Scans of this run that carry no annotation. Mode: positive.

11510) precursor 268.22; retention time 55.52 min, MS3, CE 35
{"peak_list": {"156.2599": 18, "184.3773": 36, "212.0179": 999, "213.0336": 36, "252.2676": 76}}

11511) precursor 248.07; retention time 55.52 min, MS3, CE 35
{"peak_list": {"136.8612": 678, "164.0846": 287, "191.0994": 397, "197.2254": 678, "206.3699": 255, "230.0733": 999}}

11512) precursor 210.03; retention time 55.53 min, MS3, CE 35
{"peak_list": {"120.9027": 250, "122.0718": 999, "147.8860": 327, "150.1650": 330, "164.0440": 365, "191.6306": 691}}

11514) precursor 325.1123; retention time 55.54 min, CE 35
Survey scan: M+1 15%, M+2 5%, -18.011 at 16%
{"peak_list": {"163.0095": 212, "223.2329": 58, "253.0245": 130, "267.0969": 87, "268.1332": 567, "269.1484": 981, "270.9858": 339, "288.3437": 526, "289.0601": 999, "307.1699": 452}}

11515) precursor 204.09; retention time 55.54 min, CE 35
{"peak_list": {"95.8696": 175, "96.9958": 31, "113.9735": 639, "125.9909": 212, "137.9278": 275, "143.9979": 138, "149.9552": 79, "156.0204": 212, "168.0043": 999, "186.0486": 325}}

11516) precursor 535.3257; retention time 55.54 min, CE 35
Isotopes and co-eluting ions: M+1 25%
{"peak_list": {"165.0126": 389, "354.4297": 188, "369.3040": 472, "416.0067": 672, "453.2317": 703, "489.2203": 374, "491.5203": 187, "499.3746": 999, "518.5320": 423}}

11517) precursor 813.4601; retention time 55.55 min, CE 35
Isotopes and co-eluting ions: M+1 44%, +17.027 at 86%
{"peak_list": {"454.9392": 185, "633.2908": 211, "679.0060": 211, "693.4252": 292, "699.2856": 176, "722.7084": 722, "746.8452": 212, "755.5015": 999, "777.5557": 239, "795.1003": 241}}

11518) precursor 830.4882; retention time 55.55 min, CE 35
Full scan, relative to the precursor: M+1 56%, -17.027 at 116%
{"peak_list": {"324.6864": 112, "471.3646": 386, "557.0579": 999, "597.8658": 740, "641.4730": 153, "650.8287": 183, "794.5807": 135, "812.3245": 103}}

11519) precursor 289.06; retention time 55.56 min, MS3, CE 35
{"peak_list": {"167.1751": 132, "194.8051": 176, "253.0628": 592, "271.1887": 999}}

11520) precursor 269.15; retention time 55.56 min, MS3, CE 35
{"peak_list": {"131.7118": 14, "184.2831": 22, "185.0398": 43, "212.0259": 401, "213.1285": 999, "251.3009": 74, "252.2410": 22, "253.2028": 178}}

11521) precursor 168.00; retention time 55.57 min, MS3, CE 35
{"peak_list": {"82.1223": 70, "101.5118": 47, "109.9646": 999, "122.1123": 96, "125.9742": 866, "126.8882": 63, "137.8261": 354, "150.0386": 599}}

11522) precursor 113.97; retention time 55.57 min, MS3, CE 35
{"peak_list": {"95.9679": 999}}

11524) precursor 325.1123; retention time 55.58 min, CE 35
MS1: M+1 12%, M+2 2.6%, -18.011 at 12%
{"peak_list": {"127.0179": 66, "162.8086": 172, "216.8705": 78, "252.9897": 86, "258.1764": 69, "268.2562": 523, "269.2443": 518, "271.1071": 307, "288.6894": 999, "307.2021": 487}}

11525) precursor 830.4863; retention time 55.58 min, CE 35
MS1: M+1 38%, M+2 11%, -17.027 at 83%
{"peak_list": {"615.0528": 999}}

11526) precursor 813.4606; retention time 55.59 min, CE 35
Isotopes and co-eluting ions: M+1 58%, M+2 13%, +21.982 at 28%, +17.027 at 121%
{"peak_list": {"765.5004": 999, "769.4837": 500}}

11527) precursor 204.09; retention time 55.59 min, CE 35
{"peak_list": {"95.9706": 171, "113.9755": 623, "126.0170": 219, "137.9413": 276, "144.0213": 139, "150.0360": 45, "156.0222": 227, "161.8870": 37, "167.9662": 999, "186.0571": 315}}

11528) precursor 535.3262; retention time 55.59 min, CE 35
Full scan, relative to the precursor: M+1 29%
{"peak_list": {"355.2997": 102, "422.1915": 189, "453.1461": 111, "471.1254": 202, "480.6795": 93, "481.4764": 104, "489.2162": 220, "499.3557": 404, "505.4449": 114, "517.1036": 999}}

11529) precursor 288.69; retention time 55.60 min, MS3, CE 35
{"peak_list": {"204.8263": 999}}

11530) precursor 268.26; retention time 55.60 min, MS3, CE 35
{"peak_list": {"121.1284": 27, "183.1644": 17, "184.9918": 11, "212.1514": 999, "213.2086": 176, "252.1048": 26}}

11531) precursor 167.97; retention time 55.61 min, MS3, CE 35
{"peak_list": {"97.9786": 26, "107.8986": 144, "109.8655": 558, "121.9544": 139, "126.0694": 999, "126.9520": 143, "137.9338": 564, "140.0076": 55, "149.2269": 60, "149.9510": 948}}

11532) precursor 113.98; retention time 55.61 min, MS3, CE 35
{"peak_list": {"95.9441": 999}}

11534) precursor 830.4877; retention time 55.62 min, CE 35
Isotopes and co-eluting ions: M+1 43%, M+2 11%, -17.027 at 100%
{"peak_list": {"265.0710": 502, "468.4682": 232, "488.4079": 222, "522.2797": 230, "627.0757": 292, "651.4043": 265, "740.3915": 491, "776.2593": 253, "801.4016": 175, "812.4426": 999}}

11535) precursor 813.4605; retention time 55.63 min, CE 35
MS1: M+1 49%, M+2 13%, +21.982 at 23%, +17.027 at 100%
{"peak_list": {"388.8838": 204, "559.2347": 170, "733.0251": 999, "769.1248": 154, "795.2927": 349}}

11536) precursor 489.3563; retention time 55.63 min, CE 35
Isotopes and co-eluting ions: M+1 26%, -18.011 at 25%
{"peak_list": {"256.9442": 59, "315.1904": 86, "399.2253": 110, "407.4434": 97, "425.2335": 51, "435.3763": 140, "452.8571": 256, "453.4988": 780, "471.2989": 999, "472.1580": 44}}

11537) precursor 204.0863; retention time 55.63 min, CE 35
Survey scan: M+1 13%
{"peak_list": {"95.9230": 146, "113.9111": 659, "125.9946": 234, "126.9839": 31, "137.9780": 264, "143.9489": 138, "149.8525": 87, "156.0196": 152, "167.9534": 999, "185.9575": 286}}

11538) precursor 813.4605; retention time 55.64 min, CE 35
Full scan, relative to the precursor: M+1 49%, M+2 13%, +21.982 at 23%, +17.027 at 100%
{"peak_list": {"314.7225": 745, "555.9823": 579, "609.9227": 485, "616.2253": 188, "633.8958": 999, "754.9343": 985, "770.6531": 236}}

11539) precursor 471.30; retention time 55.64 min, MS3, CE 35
{"peak_list": {"177.2239": 83, "189.1334": 119, "207.1228": 70, "261.1411": 61, "337.4274": 140, "389.4978": 144, "407.4662": 538, "425.3836": 529, "435.4428": 110, "453.3474": 999}}

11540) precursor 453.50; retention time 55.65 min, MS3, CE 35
{"peak_list": {"175.0826": 160, "189.1771": 350, "215.1512": 468, "267.2245": 125, "337.4547": 49, "366.9728": 88, "407.3966": 999, "417.2600": 98, "425.3914": 165, "435.4615": 277}}

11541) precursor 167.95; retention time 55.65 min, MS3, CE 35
{"peak_list": {"96.0834": 32, "98.1515": 44, "109.9461": 999, "121.9341": 203, "125.9459": 569, "127.0213": 56, "138.1345": 96, "140.1287": 75, "149.8795": 401, "150.5155": 12}}

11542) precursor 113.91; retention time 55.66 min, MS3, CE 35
{"peak_list": {"95.8385": 999}}

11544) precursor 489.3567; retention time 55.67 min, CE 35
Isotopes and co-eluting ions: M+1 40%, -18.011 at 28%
{"peak_list": {"333.2134": 38, "389.2918": 29, "406.8665": 35, "413.3735": 59, "425.2574": 140, "435.3371": 38, "441.3523": 80, "453.3504": 569, "471.2531": 999, "472.3172": 27}}

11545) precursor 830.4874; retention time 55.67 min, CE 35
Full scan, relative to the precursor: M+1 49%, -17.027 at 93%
{"peak_list": {"489.0253": 438, "652.4783": 999, "682.3766": 645, "795.2346": 187, "813.1578": 461, "813.9728": 438}}

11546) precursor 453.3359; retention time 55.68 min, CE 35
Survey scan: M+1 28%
{"peak_list": {"207.1375": 92, "245.2613": 91, "259.2762": 110, "389.3984": 175, "395.3827": 111, "407.3914": 562, "417.0764": 112, "423.3958": 221, "435.2514": 999, "436.3949": 299}}

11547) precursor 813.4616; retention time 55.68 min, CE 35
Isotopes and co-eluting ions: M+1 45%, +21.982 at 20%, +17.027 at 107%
{"peak_list": {"421.3821": 999, "463.8319": 237, "634.3307": 335, "649.2869": 373, "734.9077": 465, "797.9973": 549}}

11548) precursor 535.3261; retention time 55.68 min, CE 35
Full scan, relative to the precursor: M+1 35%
{"peak_list": {"271.2551": 132, "333.3027": 279, "347.1181": 144, "397.0455": 121, "401.1619": 158, "453.4037": 147, "488.9741": 302, "497.4928": 321, "499.1288": 543, "517.0930": 999}}

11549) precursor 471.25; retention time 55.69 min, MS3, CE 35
{"peak_list": {"205.0264": 148, "353.2105": 153, "378.7658": 189, "389.2367": 249, "391.5363": 166, "407.1700": 768, "425.4243": 674, "428.4474": 131, "435.7051": 144, "453.3166": 999}}

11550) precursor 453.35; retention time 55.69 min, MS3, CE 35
{"peak_list": {"173.2072": 291, "227.3110": 217, "229.1811": 412, "331.4633": 142, "347.5470": 302, "389.4601": 467, "393.4545": 259, "407.6920": 246, "417.6215": 160, "435.2566": 999}}

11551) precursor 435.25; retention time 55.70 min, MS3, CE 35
{"peak_list": {"201.4460": 435, "257.2313": 270, "323.4852": 279, "341.5590": 312, "377.5828": 432, "379.1497": 386, "389.4736": 420, "392.1499": 312, "393.3181": 999, "417.4294": 593}}

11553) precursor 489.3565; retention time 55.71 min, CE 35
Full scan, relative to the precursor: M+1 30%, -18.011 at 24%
{"peak_list": {"282.1452": 38, "327.2522": 84, "383.2305": 39, "390.9363": 35, "407.2816": 198, "413.1912": 35, "425.4704": 79, "435.1982": 156, "453.3034": 719, "471.3284": 999}}

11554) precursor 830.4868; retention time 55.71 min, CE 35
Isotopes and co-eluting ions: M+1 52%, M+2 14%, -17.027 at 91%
{"peak_list": {"428.4819": 549, "453.3029": 445, "629.7407": 444, "634.2638": 245, "647.2739": 436, "651.4068": 999, "652.1674": 358, "653.0196": 300, "812.3218": 236, "813.5656": 634}}

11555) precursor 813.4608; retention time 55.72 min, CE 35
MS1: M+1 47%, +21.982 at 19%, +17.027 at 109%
{"peak_list": {"409.3611": 614, "423.0990": 647, "716.6437": 999, "726.9258": 566, "796.1175": 372}}

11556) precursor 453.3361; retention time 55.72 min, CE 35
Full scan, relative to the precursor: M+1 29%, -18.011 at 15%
{"peak_list": {"201.0862": 53, "245.1931": 112, "301.2750": 77, "313.2935": 69, "362.9826": 58, "389.3693": 112, "407.3795": 901, "423.4223": 177, "435.3197": 999, "436.3656": 238}}

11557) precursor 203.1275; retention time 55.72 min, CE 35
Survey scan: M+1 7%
{"peak_list": {"185.0758": 999, "193.8741": 10}}

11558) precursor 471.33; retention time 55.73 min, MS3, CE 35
{"peak_list": {"201.3737": 155, "204.9368": 108, "206.9695": 168, "241.2069": 175, "319.1948": 117, "407.2648": 536, "425.0062": 123, "443.1516": 91, "452.8943": 999, "453.5033": 534}}

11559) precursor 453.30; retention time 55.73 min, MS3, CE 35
{"peak_list": {"177.0836": 195, "185.0750": 116, "189.2198": 210, "243.2131": 127, "249.2279": 127, "370.5236": 110, "389.3219": 458, "407.4049": 999, "425.3472": 192, "435.4207": 315}}

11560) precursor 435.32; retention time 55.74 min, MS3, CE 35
{"peak_list": {"201.2524": 241, "274.8973": 381, "291.1737": 236, "299.4678": 500, "389.1438": 999, "390.1117": 702, "392.5243": 218, "407.5744": 366, "417.1213": 761, "421.0997": 414}}

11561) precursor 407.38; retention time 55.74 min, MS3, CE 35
{"peak_list": {"163.1005": 366, "187.2807": 310, "212.9394": 309, "227.3400": 271, "239.9958": 835, "253.5711": 350, "349.4628": 401, "363.4710": 381, "379.5800": 979, "389.5246": 999}}

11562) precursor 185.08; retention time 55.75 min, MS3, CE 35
{"peak_list": {"91.1449": 30, "104.9714": 36, "112.9007": 52, "121.0676": 333, "128.1007": 26, "130.8590": 153, "139.0127": 999, "149.0683": 373, "156.9695": 83, "166.9592": 79}}

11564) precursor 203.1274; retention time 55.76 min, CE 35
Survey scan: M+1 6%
{"peak_list": {"161.1200": 14, "184.9909": 999, "194.1632": 11}}

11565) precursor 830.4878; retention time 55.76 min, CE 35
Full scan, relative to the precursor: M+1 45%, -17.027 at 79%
{"peak_list": {"631.5932": 824, "649.9798": 536, "651.1133": 623, "667.3416": 366, "735.3725": 550, "777.4288": 477, "783.1236": 609, "789.0364": 752, "813.7698": 999, "814.4219": 403}}

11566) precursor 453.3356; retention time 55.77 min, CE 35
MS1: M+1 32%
{"peak_list": {"201.0436": 81, "234.9091": 94, "285.0664": 48, "381.3537": 80, "407.4862": 608, "409.3302": 154, "423.7213": 73, "435.3137": 999, "436.3883": 280, "438.2163": 87}}

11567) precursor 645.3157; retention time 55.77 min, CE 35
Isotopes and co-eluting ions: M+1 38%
{"peak_list": {"443.2216": 999, "443.8968": 10, "627.3609": 14}}

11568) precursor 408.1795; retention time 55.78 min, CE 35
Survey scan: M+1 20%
{"peak_list": {"210.0177": 84, "230.2173": 31, "238.1844": 420, "242.0143": 102, "255.1072": 311, "256.2117": 999, "288.1391": 28, "348.3859": 44, "390.1959": 433, "391.3412": 38}}

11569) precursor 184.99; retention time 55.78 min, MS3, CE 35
{"peak_list": {"80.7241": 27, "111.0073": 48, "121.0289": 67, "130.8924": 72, "139.0036": 999, "149.1072": 90, "157.0746": 88, "167.1284": 270}}

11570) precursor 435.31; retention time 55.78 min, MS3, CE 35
{"peak_list": {"252.3459": 314, "267.4563": 265, "324.1748": 399, "341.2637": 290, "372.0874": 352, "390.2914": 474, "391.2469": 999, "393.2155": 358, "408.7298": 313, "417.4413": 316}}

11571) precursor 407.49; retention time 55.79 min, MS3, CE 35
{"peak_list": {"188.7491": 858, "213.1222": 352, "239.3710": 352, "251.2628": 326, "253.0836": 849, "349.4464": 999, "361.1820": 740, "390.3264": 406}}

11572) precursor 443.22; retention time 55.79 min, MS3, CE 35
{"peak_list": {"193.0909": 36, "223.0620": 65, "241.1084": 999, "258.8763": 90, "425.3938": 333}}

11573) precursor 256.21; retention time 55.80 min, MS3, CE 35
{"peak_list": {"238.2178": 999}}

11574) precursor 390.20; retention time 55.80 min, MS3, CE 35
{"peak_list": {"237.1156": 242, "280.3231": 249, "287.2314": 464, "288.1636": 196, "299.0637": 290, "344.2754": 150, "348.3054": 276, "358.1372": 183, "359.6461": 162, "372.1843": 999}}

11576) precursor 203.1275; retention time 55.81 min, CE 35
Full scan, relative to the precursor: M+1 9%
{"peak_list": {"185.0361": 999, "194.0287": 18}}

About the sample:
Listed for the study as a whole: food metagenome, blank sample
Acquired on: LTQ-FT (Thermo Fisher Scientific)
Sample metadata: organism: food metagenome; food: Honey
Dataset: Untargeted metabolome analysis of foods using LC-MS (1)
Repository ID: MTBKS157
